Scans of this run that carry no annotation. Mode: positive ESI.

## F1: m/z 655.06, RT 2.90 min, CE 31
478.10 ... 6; 483.88 ... 10; 552.65 ... 6; 559.14 ... 6; 566.97 ... 6;
595.34 ... 6; 614.89 ... 10; 627.60 ... 6; 630.31 ... 6; 644.82 ... 100

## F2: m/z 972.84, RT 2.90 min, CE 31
919.74 ... 23; 928.82 ... 32; 932.47 ... 78; 937.36 ... 24; 943.13 ... 61;
944.28 ... 31; 946.26 ... 32; 946.91 ... 100; 950.04 ... 26; 960.23 ... 32

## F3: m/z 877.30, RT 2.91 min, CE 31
665.62 ... 42; 693.46 ... 78; 717.11 ... 40; 726.49 ... 100; 791.45 ... 37;
792.11 ... 58; 824.73 ... 39; 830.81 ... 48; 832.71 ... 46; 863.30 ... 39

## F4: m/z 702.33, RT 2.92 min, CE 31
600.06 ... 10; 649.66 ... 10; 664.36 ... 13; 665.28 ... 100; 666.18 ... 53;
667.24 ... 10; 682.32 ... 22; 683.72 ... 12; 684.65 ... 7; 693.13 ... 12

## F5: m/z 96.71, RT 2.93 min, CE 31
55.12 ... 69; 68.23 ... 9; 69.18 ... 51; 79.13 ... 100

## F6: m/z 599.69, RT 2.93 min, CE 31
217.09 ... 9; 245.09 ... 16; 416.11 ... 7; 493.28 ... 8; 538.36 ... 23;
546.28 ... 5; 562.86 ... 14; 568.70 ... 100; 586.16 ... 28; 590.41 ... 47

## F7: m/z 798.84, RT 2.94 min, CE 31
563.17 ... 20; 691.20 ... 23; 717.55 ... 62; 739.24 ... 27; 752.94 ... 33;
754.31 ... 29; 754.92 ... 22; 760.37 ... 37; 786.99 ... 100; 787.75 ... 23

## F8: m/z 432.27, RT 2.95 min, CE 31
415.21 ... 100

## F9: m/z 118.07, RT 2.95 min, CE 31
72.13 ... 100

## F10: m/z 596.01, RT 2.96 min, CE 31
217.09 ... 9; 245.15 ... 17; 488.44 ... 7; 530.53 ... 8; 534.95 ... 30;
563.09 ... 20; 564.07 ... 100; 582.71 ... 38; 586.31 ... 10; 586.97 ... 37

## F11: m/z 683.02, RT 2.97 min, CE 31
235.18 ... 69; 263.06 ... 49; 568.60 ... 100; 578.22 ... 20; 605.43 ... 69;
611.15 ... 21; 612.78 ... 27; 617.12 ... 80; 660.52 ... 30; 673.69 ... 22

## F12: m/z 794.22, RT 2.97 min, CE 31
543.15 ... 30; 674.30 ... 27; 691.23 ... 26; 706.91 ... 20; 712.81 ... 65;
748.28 ... 22; 749.80 ... 37; 755.59 ... 21; 776.98 ... 24; 782.46 ... 100

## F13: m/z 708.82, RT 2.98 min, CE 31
237.24 ... 53; 336.27 ... 41; 495.28 ... 100; 578.32 ... 27; 659.60 ... 22;
665.02 ... 79; 675.47 ... 39; 676.20 ... 38; 679.34 ... 26; 697.04 ... 34

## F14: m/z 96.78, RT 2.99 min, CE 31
55.19 ... 51; 69.09 ... 81; 79.09 ... 100

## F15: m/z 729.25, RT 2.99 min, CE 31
377.14 ... 52; 458.99 ... 23; 476.24 ... 34; 559.29 ... 100; 596.11 ... 33;
669.83 ... 39; 675.74 ... 62; 708.02 ... 62; 708.80 ... 25; 715.98 ... 32

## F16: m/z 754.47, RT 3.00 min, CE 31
478.17 ... 18; 559.26 ... 86; 560.18 ... 21; 577.27 ... 16; 595.96 ... 15;
669.63 ... 17; 670.28 ... 20; 699.82 ... 19; 704.39 ... 100; 708.11 ... 52

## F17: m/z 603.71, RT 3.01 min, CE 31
531.35 ... 17; 532.11 ... 12; 559.29 ... 100; 560.24 ... 19; 577.12 ... 21;
588.23 ... 25; 589.62 ... 14; 590.46 ... 31; 592.37 ... 18; 593.18 ... 11

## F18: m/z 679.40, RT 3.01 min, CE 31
235.21 ... 66; 263.01 ... 53; 563.84 ... 100; 564.47 ... 21; 600.99 ... 56;
606.71 ... 44; 609.37 ... 35; 613.52 ... 67; 638.49 ... 23; 668.67 ... 36

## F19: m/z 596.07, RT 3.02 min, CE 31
217.07 ... 13; 245.04 ... 20; 534.87 ... 17; 546.11 ... 10; 562.78 ... 21;
563.98 ... 100; 568.67 ... 90; 582.55 ... 22; 586.15 ... 42; 587.00 ... 24

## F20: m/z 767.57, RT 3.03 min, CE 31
520.94 ... 26; 570.46 ... 32; 644.80 ... 54; 669.68 ... 21; 674.33 ... 33;
681.62 ... 24; 728.18 ... 23; 736.12 ... 32; 755.54 ... 100; 756.53 ... 71

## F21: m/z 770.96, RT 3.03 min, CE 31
608.34 ... 13; 649.57 ... 8; 684.22 ... 7; 693.53 ... 47; 717.14 ... 22;
720.04 ... 7; 720.77 ... 9; 724.54 ... 12; 725.90 ... 15; 726.58 ... 100

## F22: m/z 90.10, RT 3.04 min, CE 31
61.07 ... 28; 61.96 ... 100; 72.08 ... 94; 73.14 ... 2; 90.13 ... 3

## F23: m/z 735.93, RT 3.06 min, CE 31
377.16 ... 51; 431.11 ... 24; 476.14 ... 29; 547.24 ... 18; 568.65 ... 100;
605.59 ... 37; 679.34 ... 60; 682.60 ... 39; 683.26 ... 29; 717.45 ... 81

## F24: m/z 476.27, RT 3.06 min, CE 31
459.18 ... 100

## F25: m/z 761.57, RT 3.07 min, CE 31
559.13 ... 24; 568.40 ... 32; 569.05 ... 35; 577.21 ... 21; 679.24 ... 26;
706.78 ... 26; 711.22 ... 100; 712.19 ... 17; 717.47 ... 48; 747.88 ... 17

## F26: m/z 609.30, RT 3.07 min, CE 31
478.09 ... 10; 538.44 ... 16; 559.18 ... 15; 560.33 ... 12; 565.94 ... 17;
568.65 ... 100; 577.17 ... 21; 595.32 ... 24; 599.24 ... 37; 599.96 ... 15

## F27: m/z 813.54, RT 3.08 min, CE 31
649.61 ... 8; 693.42 ... 51; 717.14 ... 33; 720.36 ... 7; 726.52 ... 100;
766.23 ... 15; 766.93 ... 7; 778.44 ... 18; 790.90 ... 24; 791.60 ... 30

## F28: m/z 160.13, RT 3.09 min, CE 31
114.12 ... 100

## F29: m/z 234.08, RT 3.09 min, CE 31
217.11 ... 100

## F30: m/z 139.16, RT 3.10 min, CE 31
81.13 ... 6; 83.09 ... 11; 93.12 ... 3; 95.17 ... 11; 107.16 ... 11;
110.19 ... 6; 111.11 ... 67; 112.18 ... 10; 121.06 ... 100; 139.13 ... 82

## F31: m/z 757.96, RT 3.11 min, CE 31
478.21 ... 19; 559.16 ... 34; 563.95 ... 76; 577.27 ... 25; 674.72 ... 29;
707.29 ... 37; 707.92 ... 100; 712.70 ... 53; 713.38 ... 29; 744.69 ... 25

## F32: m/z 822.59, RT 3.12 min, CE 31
316.22 ... 62; 669.38 ... 100; 701.65 ... 64; 707.54 ... 65; 729.07 ... 83;
743.66 ... 70; 765.94 ... 65; 785.85 ... 94; 793.88 ... 66; 798.40 ... 84

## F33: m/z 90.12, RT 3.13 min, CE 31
57.06 ... 8; 59.24 ... 2; 60.11 ... 3; 60.76 ... 6; 61.36 ... 26;
62.03 ... 74; 72.06 ... 100; 73.03 ... 3; 90.07 ... 4

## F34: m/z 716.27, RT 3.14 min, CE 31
521.04 ... 63; 561.51 ... 38; 570.48 ... 100; 606.00 ... 64; 609.94 ... 35;
634.88 ... 37; 651.13 ... 49; 663.50 ... 38; 669.83 ... 92; 670.63 ... 40

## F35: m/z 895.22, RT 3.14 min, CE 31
789.34 ... 8; 807.30 ... 10; 813.20 ... 12; 829.16 ... 15; 838.21 ... 100;
839.22 ... 27; 846.33 ... 9; 860.60 ... 11; 877.50 ... 10; 878.54 ... 13

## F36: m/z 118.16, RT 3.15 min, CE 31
72.09 ... 100

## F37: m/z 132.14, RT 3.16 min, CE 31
86.10 ... 100

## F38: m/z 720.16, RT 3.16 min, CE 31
478.15 ... 21; 513.70 ... 58; 559.17 ... 26; 560.21 ... 18; 577.32 ... 25;
624.39 ... 29; 662.48 ... 30; 665.60 ... 20; 670.04 ... 100; 705.22 ... 42

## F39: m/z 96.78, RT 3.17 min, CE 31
55.13 ... 25; 67.10 ... 3; 68.22 ... 3; 69.15 ... 77; 79.15 ... 100

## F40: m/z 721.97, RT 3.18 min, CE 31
521.06 ... 37; 561.59 ... 29; 568.79 ... 25; 570.26 ... 50; 570.95 ... 35;
605.74 ... 43; 617.09 ... 26; 660.47 ... 42; 679.46 ... 100; 711.37 ... 41

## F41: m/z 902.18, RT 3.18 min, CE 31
520.92 ... 13; 763.55 ... 14; 798.73 ... 12; 822.46 ... 19; 843.35 ... 24;
852.02 ... 76; 852.78 ... 100; 855.57 ... 11; 873.43 ... 11; 877.56 ... 11

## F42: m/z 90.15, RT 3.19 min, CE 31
58.05 ... 3; 60.49 ... 8; 61.47 ... 47; 62.12 ... 100; 72.00 ... 75;
73.19 ... 3; 90.05 ... 2

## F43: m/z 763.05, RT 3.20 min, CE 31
599.40 ... 3; 657.88 ... 3; 669.93 ... 3; 686.33 ... 5; 690.70 ... 17;
691.35 ... 22; 714.47 ... 3; 715.20 ... 3; 724.02 ... 100; 751.07 ... 3

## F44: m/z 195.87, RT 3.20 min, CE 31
149.13 ... 3; 151.12 ... 3; 163.97 ... 100; 167.05 ... 2; 177.07 ... 6;
178.07 ... 6

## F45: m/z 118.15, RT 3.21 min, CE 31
72.21 ... 100

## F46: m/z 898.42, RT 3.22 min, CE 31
570.42 ... 9; 663.43 ... 9; 763.44 ... 10; 812.23 ... 9; 836.17 ... 11;
845.31 ... 100; 846.23 ... 31; 877.51 ... 10; 878.51 ... 12; 885.24 ... 9

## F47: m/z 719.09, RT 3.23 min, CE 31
520.93 ... 71; 564.01 ... 42; 570.26 ... 61; 570.95 ... 44; 613.52 ... 40;
655.66 ... 42; 663.43 ... 34; 674.61 ... 100; 675.41 ... 51; 707.08 ... 61

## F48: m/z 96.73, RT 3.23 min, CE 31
55.13 ... 42; 67.45 ... 5; 69.06 ... 59; 79.09 ... 100

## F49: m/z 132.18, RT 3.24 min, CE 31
86.10 ... 100

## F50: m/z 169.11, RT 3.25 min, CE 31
136.98 ... 4; 141.18 ... 4; 150.16 ... 75; 151.09 ... 100

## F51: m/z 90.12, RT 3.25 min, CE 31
57.49 ... 3; 58.14 ... 4; 60.31 ... 7; 61.24 ... 24; 61.96 ... 100;
72.08 ... 86; 73.07 ... 2; 90.04 ... 6

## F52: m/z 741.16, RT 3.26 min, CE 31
515.32 ... 27; 548.25 ... 26; 619.10 ... 25; 632.78 ... 46; 660.66 ... 23;
668.44 ... 55; 669.13 ... 39; 673.58 ... 99; 677.33 ... 53; 682.55 ... 100

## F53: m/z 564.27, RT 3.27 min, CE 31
547.19 ... 100

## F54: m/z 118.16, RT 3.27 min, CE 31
72.09 ... 100

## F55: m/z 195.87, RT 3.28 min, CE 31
151.14 ... 3; 163.31 ... 6; 163.94 ... 100; 167.02 ... 2; 177.06 ... 7;
178.04 ... 7

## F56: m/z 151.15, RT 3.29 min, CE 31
107.09 ... 4; 123.05 ... 100; 124.09 ... 22

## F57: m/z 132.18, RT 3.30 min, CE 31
86.09 ... 100

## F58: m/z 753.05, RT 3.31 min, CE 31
613.04 ... 54; 621.83 ... 100; 622.43 ... 70; 630.82 ... 29; 631.44 ... 23;
673.58 ... 16; 678.34 ... 99; 678.99 ... 52; 687.46 ... 43; 735.17 ... 15

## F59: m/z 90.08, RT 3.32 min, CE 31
57.02 ... 7; 58.45 ... 3; 60.78 ... 17; 61.92 ... 92; 72.09 ... 100;
90.27 ... 8

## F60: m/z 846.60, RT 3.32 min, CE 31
518.14 ... 100; 665.82 ... 31; 742.95 ... 22; 743.74 ... 21; 795.53 ... 41;
799.87 ... 31; 800.85 ... 23; 801.51 ... 21; 820.20 ... 39; 821.47 ... 24

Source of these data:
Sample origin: Rattus norvegicus
Mass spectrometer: Thermo Q Exactive Orbitrap
Sample: method: positive mode, reversed phase C18-PFP; material: brain tissue; chromatography: Reversed phase; ACE Excel 2 C18-PFP (100 x 2.1mm, 2um)
Dataset: Cocaine administration and withdrawal
Accession: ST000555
